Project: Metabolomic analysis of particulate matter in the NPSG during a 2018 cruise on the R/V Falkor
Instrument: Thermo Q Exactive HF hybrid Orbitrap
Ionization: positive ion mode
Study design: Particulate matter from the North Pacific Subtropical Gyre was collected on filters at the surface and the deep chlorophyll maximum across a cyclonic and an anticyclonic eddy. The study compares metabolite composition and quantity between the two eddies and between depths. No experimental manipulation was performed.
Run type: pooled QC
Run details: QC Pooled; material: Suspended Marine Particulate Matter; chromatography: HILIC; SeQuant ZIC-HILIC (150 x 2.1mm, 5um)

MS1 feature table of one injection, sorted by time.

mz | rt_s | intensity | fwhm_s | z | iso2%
223.064 | 494 | 5.5e4 | 13 | - | -
187.955 | 494 | 5.0e4 | 34 | - | -
225.149 | 494 | 4.1e4 | 42 | - | -
349.885 | 494 | 3.7e4 | 33 | - | -
253.180 | 494 | 3.5e4 | 13 | - | -
290.269 | 495 | 3.4e4 | 8 | - | -
436.255 | 495 | 3.4e4 | 4 | - | -
158.081 | 495 | 3.2e4 | 6 | - | -
113.096 | 495 | 3.1e4 | 9 | - | -
316.176 | 496 | 3.8e4 | 14 | - | -
95.049 | 497 | 5.2e4 | 6 | - | -
115.087 | 497 | 3.0e4 | 6 | - | -
158.118 | 498 | 1.9e5 | 15 | - | -
194.118 | 498 | 1.8e5 | 378 | - | -
256.264 | 498 | 4.5e4 | 80 | - | -
145.050 | 498 | 4.0e4 | 8 | - | -
140.107 | 498 | 3.8e4 | 43 | - | -
216.086 | 498 | 3.6e4 | 29 | - | -
106.087 | 499 | 2.4e5 | 24 | - | -
94.546 | 499 | 2.3e5 | 15 | - | -
77.110 | 499 | 2.0e5 | 14 | - | -
176.128 | 499 | 1.9e5 | 15 | - | -
207.069 | 499 | 9.0e4 | 14 | - | -
373.095 | 499 | 8.4e4 | 23 | - | -
366.051 | 499 | 5.8e4 | 13 | - | -
76.103 | 499 | 5.4e4 | 11 | - | -
366.213 | 499 | 4.3e4 | 43 | - | -
280.176 | 499 | 3.6e4 | 25 | - | -
114.067 | 499 | 3.5e4 | 6 | - | -
288.934 | 499 | 3.3e4 | 12 | - | -
189.113 | 499 | 3.2e4 | 26 | - | -
198.149 | 499 | 2.7e4 | 4 | - | -
88.051 | 500 | 4.5e4 | 25 | - | -
266.160 | 500 | 4.2e4 | 38 | - | -
137.071 | 500 | 3.4e4 | 14 | - | -
225.079 | 501 | 5.5e4 | 14 | - | -
177.055 | 501 | 3.4e4 | 16 | - | -
287.149 | 501 | 3.2e4 | 13 | - | -
127.112 | 501 | 3.1e4 | 12 | - | -
132.066 | 501 | 3.0e4 | 6 | - | -
142.123 | 501 | 3.0e4 | 13 | - | -
83.050 | 501 | 3.0e4 | 9 | - | -
251.164 | 501 | 2.9e4 | 7 | - | -
239.164 | 502 | 4.9e4 | 9 | - | -
99.092 | 502 | 3.5e4 | 16 | - | -
108.056 | 503 | 3.4e4 | 23 | - | -
340.349 | 503 | 2.9e4 | 10 | - | -
166.071 | 505 | 9.1e4 | 117 | - | -
154.072 | 505 | 6.8e4 | 16 | - | -
178.123 | 505 | 5.3e4 | 194 | - | -
125.020 | 505 | 4.8e4 | 75 | - | -
284.295 | 505 | 4.2e4 | 41 | - | -
154.098 | 505 | 3.2e4 | 7 | - | -
191.107 | 506 | 4.1e4 | 14 | - | -
149.060 | 507 | 3.7e4 | 37 | - | -
105.954 | 507 | 3.4e4 | 20 | - | -
169.097 | 507 | 2.8e4 | 7 | - | -
200.128 | 507 | 2.7e4 | 6 | - | -
285.971 | 507 | 7.2e4 | 42 | - | -
112.040 | 507 | 4.8e4 | 81 | - | -
226.022 | 507 | 4.8e4 | 39 | - | -
411.990 | 507 | 4.3e4 | 10 | - | -
227.092 | 507 | 4.1e4 | 19 | - | -
166.050 | 507 | 3.6e4 | 12 | - | -
126.092 | 507 | 3.3e4 | 18 | - | -
436.254 | 507 | 3.2e4 | 7 | - | -
237.911 | 508 | 3.6e4 | 11 | - | -
271.008 | 509 | 2.8e4 | 6 | - | -
168.044 | 510 | 1.1e5 | 88 | - | -
198.089 | 510 | 5.8e4 | 16 | - | -
187.108 | 510 | 5.6e4 | 15 | - | -
201.039 | 510 | 5.5e4 | 80 | - | -
138.103 | 510 | 4.2e4 | 28 | - | -
311.186 | 510 | 3.6e4 | 47 | - | -
147.117 | 510 | 3.2e4 | 42 | - | -
288.934 | 510 | 3.0e4 | 9 | - | -
130.967 | 510 | 2.8e4 | 6 | - | -
199.042 | 511 | 1.8e5 | 40 | - | -
244.944 | 511 | 1.0e5 | 44 | - | -
241.019 | 511 | 8.9e4 | 23 | - | -
227.018 | 511 | 7.1e4 | 30 | - | -
283.973 | 511 | 6.6e4 | 45 | - | -
313.144 | 511 | 4.8e4 | 109 | - | -
297.170 | 511 | 3.8e4 | 14 | - | -
332.171 | 511 | 3.7e4 | 29 | - | -
150.103 | 511 | 3.5e4 | 42 | - | -
272.149 | 511 | 3.4e4 | 6 | - | -
346.223 | 511 | 3.0e4 | 17 | - | -
185.154 | 511 | 3.0e4 | 5 | - | -
225.021 | 512 | 2.0e5 | 38 | - | -
140.004 | 512 | 1.4e5 | 30 | - | -
155.982 | 512 | 1.0e5 | 28 | - | -
242.947 | 512 | 8.7e4 | 44 | - | -
118.035 | 512 | 7.2e4 | 75 | - | -
237.987 | 512 | 5.0e4 | 14 | - | -
116.002 | 512 | 4.6e4 | 60 | - | -
285.133 | 512 | 4.5e4 | 20 | - | -
157.097 | 512 | 3.6e4 | 10 | - | -
107.050 | 512 | 3.5e4 | 28 | - | -
158.081 | 512 | 2.9e4 | 14 | - | -
249.185 | 512 | 2.9e4 | 5 | - | -
84.012 | 513 | 2.0e5 | 93 | - | -
83.015 | 513 | 1.5e5 | 99 | - | -
137.060 | 513 | 4.2e4 | 30 | - | -
239.022 | 514 | 2.2e5 | 28 | - | -
313.001 | 514 | 1.7e5 | 35 | 1 | 28
125.045 | 514 | 1.3e5 | 106 | - | -
143.030 | 514 | 5.4e4 | 107 | - | -
327.180 | 514 | 3.4e4 | 7 | - | -
128.118 | 514 | 3.3e4 | 11 | - | -
83.050 | 514 | 3.0e4 | 17 | - | -
274.129 | 514 | 3.0e4 | 7 | - | -
269.011 | 515 | 1.1e5 | 34 | - | -
165.051 | 515 | 8.1e4 | 86 | - | -
177.058 | 515 | 6.3e4 | 14 | - | -
152.074 | 515 | 5.8e4 | 13 | - | -
382.244 | 515 | 4.1e4 | 14 | - | -
354.940 | 515 | 3.6e4 | 6 | - | -
287.149 | 515 | 3.4e4 | 24 | - | -
125.091 | 515 | 3.1e4 | 4 | - | -
338.218 | 515 | 3.1e4 | 13 | - | -
124.004 | 515 | 3.1e4 | 15 | - | -
374.218 | 515 | 3.1e4 | 32 | - | -
163.033 | 515 | 2.9e4 | 7 | - | -
158.015 | 516 | 8.6e4 | 36 | - | -
214.108 | 516 | 3.1e4 | 9 | - | -
224.128 | 517 | 3.9e4 | 22 | - | -
99.092 | 517 | 3.4e4 | 15 | - | -
84.045 | 517 | 2.9e4 | 5 | - | -
132.066 | 518 | 4.3e4 | 24 | - | -
115.087 | 518 | 3.8e4 | 11 | - | -
244.191 | 518 | 3.4e4 | 28 | - | -
154.123 | 518 | 3.3e4 | 35 | - | -
146.081 | 518 | 2.3e5 | 55 | - | -
309.041 | 518 | 2.0e5 | 180 | - | -
161.063 | 518 | 1.2e5 | 15 | - | -
88.040 | 518 | 6.1e4 | 57 | - | -
95.050 | 518 | 5.8e4 | 25 | - | -
165.064 | 518 | 5.6e4 | 53 | - | -
183.138 | 518 | 4.4e4 | 63 | - | -
247.167 | 518 | 3.7e4 | 32 | - | -
112.084 | 518 | 3.6e4 | 22 | - | -
420.259 | 518 | 3.5e4 | 15 | - | -
196.133 | 518 | 3.2e4 | 7 | - | -
108.056 | 518 | 3.1e4 | 5 | - | -
165.071 | 519 | 2.2e5 | 134 | - | -
157.170 | 519 | 9.7e4 | 70 | - | -
172.133 | 519 | 5.7e4 | 131 | - | -
303.937 | 519 | 4.9e4 | 7 | - | -
222.149 | 519 | 3.7e4 | 50 | - | -
142.123 | 519 | 3.6e4 | 30 | - | -
406.244 | 519 | 3.2e4 | 7 | - | -
166.050 | 519 | 3.0e4 | 10 | - | -
228.233 | 519 | 3.0e4 | 7 | - | -
140.021 | 520 | 4.3e4 | 74 | - | -
142.086 | 520 | 3.8e4 | 17 | - | -
182.094 | 521 | 5.9e4 | 11 | - | -
316.176 | 521 | 4.2e4 | 31 | - | -
285.133 | 521 | 3.3e4 | 6 | - | -
131.070 | 522 | 1.8e5 | 14 | - | -
240.023 | 522 | 1.2e5 | 40 | - | -
144.085 | 522 | 5.0e4 | 16 | - | -
147.113 | 522 | 4.8e4 | 44 | - | -
332.171 | 524 | 3.0e4 | 9 | - | -
214.975 | 525 | 4.8e4 | 21 | - | -
88.051 | 525 | 3.8e4 | 5 | - | -
60.058 | 525 | 3.7e4 | 24 | - | -
243.207 | 525 | 3.5e4 | 10 | - | -
115.123 | 525 | 3.4e4 | 8 | - | -
217.008 | 525 | 2.7e4 | 6 | - | -
84.045 | 526 | 3.1e4 | 10 | - | -
95.049 | 527 | 6.1e4 | 11 | - | -
119.069 | 527 | 3.2e4 | 12 | - | -
113.035 | 527 | 2.9e4 | 15 | - | -
102.128 | 527 | 2.7e4 | 17 | - | -
237.959 | 528 | 9.2e4 | 30 | - | -
167.047 | 528 | 7.7e4 | 89 | - | -
198.149 | 528 | 3.3e4 | 15 | - | -
200.994 | 529 | 1.2e5 | 30 | - | -
239.957 | 529 | 1.1e5 | 36 | - | -
241.004 | 529 | 7.1e4 | 29 | - | -
199.998 | 529 | 5.4e4 | 32 | - | -
198.931 | 529 | 5.0e4 | 31 | - | -
136.076 | 529 | 4.5e4 | 58 | - | -
117.103 | 529 | 3.8e4 | 10 | - | -
196.933 | 529 | 3.7e4 | 22 | - | -
338.835 | 529 | 3.5e4 | 16 | - | -
341.196 | 529 | 3.2e4 | 9 | - | -
227.212 | 529 | 2.9e4 | 8 | - | -
151.042 | 529 | 5.7e4 | 14 | - | -
200.043 | 529 | 5.1e4 | 82 | - | -
85.077 | 529 | 4.6e4 | 19 | - | -
95.546 | 529 | 4.2e4 | 16 | - | -
128.118 | 529 | 3.9e4 | 11 | - | -
299.149 | 529 | 3.6e4 | 13 | - | -
185.154 | 529 | 3.2e4 | 6 | - | -
168.052 | 529 | 3.1e4 | 4 | - | -
242.223 | 531 | 1.1e5 | 22 | - | -
242.021 | 531 | 7.3e4 | 31 | - | -
138.103 | 531 | 5.6e4 | 12 | - | -
105.045 | 531 | 4.0e4 | 36 | - | -
241.954 | 531 | 3.9e4 | 28 | - | -
99.092 | 531 | 3.2e4 | 11 | - | -
148.043 | 532 | 6.8e4 | 14 | - | -
198.997 | 533 | 2.1e5 | 36 | - | -
242.987 | 533 | 4.3e4 | 20 | - | -
88.113 | 534 | 1.2e5 | 47 | - | -
242.139 | 536 | 3.3e4 | 8 | - | -
335.877 | 537 | 6.2e4 | 30 | - | -
149.133 | 537 | 3.1e4 | 8 | - | -
143.155 | 538 | 5.5e4 | 23 | - | -
210.113 | 538 | 4.3e4 | 42 | - | -
177.055 | 538 | 3.6e4 | 13 | - | -
234.930 | 538 | 3.0e4 | 9 | - | -
218.960 | 539 | 5.0e4 | 42 | - | -
199.181 | 539 | 3.5e4 | 19 | - | -
331.882 | 539 | 3.4e4 | 19 | - | -
153.102 | 539 | 3.3e4 | 16 | - | -
176.128 | 539 | 3.0e4 | 7 | - | -
374.218 | 539 | 2.8e4 | 6 | - | -
259.987 | 540 | 9.1e4 | 33 | - | -
216.963 | 540 | 5.8e4 | 40 | - | -
114.055 | 540 | 5.4e4 | 59 | - | -
333.880 | 540 | 7.1e4 | 27 | - | -
95.048 | 540 | 4.9e4 | 22 | - | -
135.454 | 540 | 4.4e4 | 8 | - | -
302.160 | 540 | 3.3e4 | 6 | - | -
149.060 | 540 | 3.2e4 | 23 | - | -
182.081 | 541 | 9.8e4 | 38 | - | -
257.990 | 541 | 9.3e4 | 46 | - | -
759.014 | 541 | 8.1e4 | 31 | - | -
167.154 | 541 | 3.4e4 | 28 | - | -
63.027 | 542 | 1.7e5 | 14 | - | -
134.643 | 542 | 4.7e4 | 13 | - | -
115.557 | 542 | 3.9e4 | 10 | - | -
147.048 | 542 | 3.4e4 | 11 | - | -
120.024 | 543 | 3.1e4 | 7 | - | -
73.029 | 543 | 2.8e4 | 8 | - | -
239.164 | 543 | 2.6e4 | 8 | - | -
163.116 | 544 | 1.5e5 | 20 | - | -
271.129 | 544 | 8.2e4 | 15 | - | -
181.070 | 544 | 4.9e4 | 20 | - | -
161.033 | 544 | 4.9e4 | 57 | - | -
292.888 | 544 | 4.4e4 | 42 | - | -
128.119 | 544 | 3.6e4 | 6 | - | -
261.984 | 544 | 2.9e4 | 13 | - | -
761.011 | 545 | 5.6e4 | 31 | - | -
223.064 | 545 | 4.8e4 | 9 | - | -
753.023 | 545 | 3.8e4 | 7 | - | -
224.128 | 545 | 3.3e4 | 9 | - | -
757.017 | 546 | 9.5e4 | 31 | - | -
755.020 | 546 | 8.1e4 | 30 | - | -
182.060 | 547 | 4.1e4 | 10 | - | -
227.279 | 547 | 2.9e4 | 12 | - | -
160.133 | 548 | 1.1e5 | 15 | - | -
180.077 | 548 | 1.1e5 | 17 | - | -
166.136 | 548 | 4.4e4 | 19 | - | -
258.134 | 548 | 3.5e4 | 10 | - | -
164.126 | 548 | 3.2e4 | 15 | - | -
100.040 | 549 | 5.7e4 | 30 | - | -
357.166 | 549 | 4.1e4 | 17 | - | -
147.100 | 550 | 1.5e5 | 25 | - | -
72.081 | 550 | 1.3e5 | 12 | - | -
112.062 | 550 | 4.8e4 | 11 | - | -
202.108 | 550 | 3.2e4 | 8 | - | -
119.988 | 550 | 2.7e4 | 8 | - | -
96.056 | 551 | 4.5e4 | 10 | - | -
105.045 | 551 | 3.4e4 | 12 | - | -
163.133 | 552 | 2.9e4 | 13 | - | -
142.123 | 552 | 2.9e4 | 16 | - | -
101.108 | 553 | 1.9e5 | 12 | - | -
130.069 | 553 | 1.1e5 | 15 | - | -
191.074 | 553 | 6.2e4 | 19 | - | -
290.269 | 553 | 3.1e4 | 14 | - | -
241.107 | 553 | 3.1e4 | 10 | - | -
163.076 | 553 | 3.6e4 | 9 | - | -
302.196 | 553 | 3.1e4 | 7 | - | -
209.154 | 553 | 2.9e4 | 6 | - | -
83.536 | 554 | 4.1e4 | 10 | - | -
249.185 | 555 | 2.8e4 | 8 | - | -
158.118 | 556 | 4.7e4 | 31 | - | -
95.050 | 556 | 4.5e4 | 22 | - | -
285.170 | 556 | 3.7e4 | 13 | - | -
172.097 | 556 | 3.5e4 | 11 | - | -
125.020 | 556 | 3.0e4 | 6 | - | -
224.128 | 556 | 2.9e4 | 11 | - | -
167.071 | 557 | 4.4e4 | 31 | - | -
159.936 | 557 | 3.6e4 | 15 | - | -
176.992 | 557 | 3.4e4 | 13 | - | -
722.016 | 557 | 3.2e4 | 14 | - | -
143.154 | 557 | 3.0e4 | 8 | - | -
183.161 | 558 | 3.5e4 | 7 | - | -
161.096 | 558 | 2.6e4 | 9 | - | -
129.139 | 560 | 3.2e4 | 9 | - | -
213.099 | 561 | 2.2e5 | 236 | - | -
278.212 | 561 | 3.0e4 | 9 | - | -
138.103 | 562 | 2.3e5 | 4 | - | -
70.066 | 562 | 2.1e5 | 4 | - | -
136.087 | 562 | 1.9e5 | 6 | - | -
259.129 | 562 | 1.9e5 | 12 | - | -
115.087 | 562 | 1.8e5 | 6 | - | -
166.098 | 562 | 1.8e5 | 4 | - | -
113.108 | 562 | 1.7e5 | 4 | - | -
89.072 | 562 | 1.5e5 | 5 | - | -
163.098 | 562 | 1.3e5 | 6 | - | -
149.082 | 562 | 1.3e5 | 4 | - | -
145.061 | 562 | 1.0e5 | 16 | - | -
247.167 | 562 | 6.2e4 | 17 | - | -
187.108 | 562 | 5.8e4 | 19 | - | -
246.134 | 562 | 5.7e4 | 8 | - | -
187.097 | 562 | 5.6e4 | 14 | - | -
165.058 | 562 | 5.0e4 | 9 | - | -
135.067 | 562 | 4.5e4 | 8 | - | -
108.081 | 562 | 4.2e4 | 20 | - | -
134.081 | 563 | 1.8e5 | 23 | - | -
258.134 | 563 | 2.9e4 | 10 | - | -
151.042 | 565 | 6.2e4 | 18 | - | -
345.003 | 565 | 3.8e4 | 46 | - | -
177.055 | 565 | 3.5e4 | 30 | - | -
279.950 | 566 | 4.1e4 | 29 | - | -
387.847 | 566 | 3.7e4 | 7 | - | -
152.107 | 566 | 3.2e4 | 11 | - | -
163.075 | 566 | 2.9e4 | 6 | - | -
228.123 | 566 | 2.8e4 | 9 | - | -
343.006 | 566 | 5.1e4 | 53 | - | -
272.134 | 566 | 4.4e4 | 12 | - | -
176.092 | 566 | 3.2e4 | 9 | - | -
119.988 | 566 | 3.0e4 | 13 | - | -
313.983 | 566 | 2.8e4 | 9 | - | -
83.038 | 566 | 2.8e4 | 9 | - | -
134.118 | 567 | 3.0e4 | 16 | - | -
189.076 | 567 | 2.8e4 | 6 | - | -
199.181 | 568 | 2.8e4 | 10 | - | -
83.536 | 570 | 3.4e4 | 8 | - | -
159.077 | 571 | 2.0e5 | 12 | - | -
195.077 | 571 | 6.6e4 | 13 | - | -
85.077 | 571 | 3.1e4 | 9 | - | -
152.057 | 572 | 2.6e4 | 7 | - | -
149.063 | 573 | 1.6e5 | 11 | - | -
87.045 | 573 | 5.9e4 | 15 | - | -
95.049 | 573 | 4.1e4 | 9 | - | -
218.139 | 573 | 3.3e4 | 14 | - | -
211.097 | 573 | 3.0e4 | 7 | - | -
324.202 | 573 | 2.8e4 | 17 | - | -
96.045 | 573 | 2.7e4 | 7 | - | -
267.159 | 573 | 2.6e4 | 6 | - | -
189.124 | 574 | 3.6e4 | 6 | - | -
177.127 | 574 | 3.3e4 | 6 | - | -
105.045 | 574 | 3.1e4 | 16 | - | -
140.107 | 574 | 2.8e4 | 6 | - | -
223.064 | 575 | 6.7e4 | 13 | - | -
720.020 | 575 | 6.1e4 | 59 | - | -
159.936 | 575 | 2.6e4 | 9 | - | -
108.081 | 575 | 2.6e4 | 11 | - | -
346.038 | 577 | 4.6e4 | 8 | - | -
266.160 | 577 | 3.8e4 | 13 | - | -
163.133 | 578 | 3.5e4 | 18 | - | -
115.123 | 578 | 1.4e5 | 12 | - | -
878.068 | 578 | 5.3e4 | 9 | - | -
200.002 | 578 | 4.3e4 | 46 | - | -
722.016 | 578 | 3.5e4 | 35 | - | -
290.269 | 578 | 3.2e4 | 20 | - | -
277.906 | 579 | 2.6e4 | 6 | - | -
90.056 | 580 | 1.1e5 | 15 | - | -
144.007 | 580 | 2.8e4 | 8 | - | -
105.091 | 581 | 5.0e4 | 47 | - | -
249.185 | 581 | 4.4e4 | 5 | - | -
360.507 | 581 | 4.2e4 | 10 | - | -
156.033 | 581 | 3.6e4 | 22 | - | -
81.071 | 582 | 2.7e4 | 17 | - | -
760.029 | 583 | 6.3e4 | 24 | 1 | -
716.562 | 583 | 4.7e4 | 12 | - | -
130.980 | 583 | 4.5e4 | 50 | - | -
343.042 | 583 | 3.9e4 | 6 | - | -
152.107 | 583 | 2.8e4 | 20 | - | -
101.071 | 584 | 2.3e5 | 9 | - | -
85.077 | 584 | 2.0e5 | 6 | - | -
140.082 | 584 | 1.8e5 | 4 | - | -
130.098 | 584 | 1.7e5 | 4 | - | -
151.098 | 584 | 1.4e5 | 7 | - | -
138.103 | 584 | 1.4e5 | 7 | - | -
113.108 | 584 | 1.2e5 | 4 | - | -
128.118 | 584 | 1.2e5 | 4 | - | -
113.071 | 584 | 1.2e5 | 4 | - | -
232.044 | 584 | 1.0e5 | 46 | - | -
88.064 | 584 | 1.0e5 | 49 | - | -
163.098 | 584 | 9.2e4 | 8 | - | -
129.066 | 584 | 9.1e4 | 4 | - | -
99.092 | 584 | 8.0e4 | 11 | - | -
183.161 | 584 | 6.1e4 | 27 | - | -
293.931 | 584 | 4.8e4 | 23 | - | -
247.167 | 584 | 4.6e4 | 10 | - | -
148.087 | 584 | 4.6e4 | 8 | - | -
722.053 | 584 | 4.2e4 | 20 | - | -
196.067 | 584 | 4.1e4 | 15 | - | -
237.148 | 584 | 3.9e4 | 6 | - | -
167.154 | 584 | 3.8e4 | 7 | - | -
187.144 | 584 | 3.5e4 | 9 | - | -
289.139 | 585 | 2.0e5 | 12 | 1 | -
656.070 | 585 | 1.7e5 | 28 | - | -
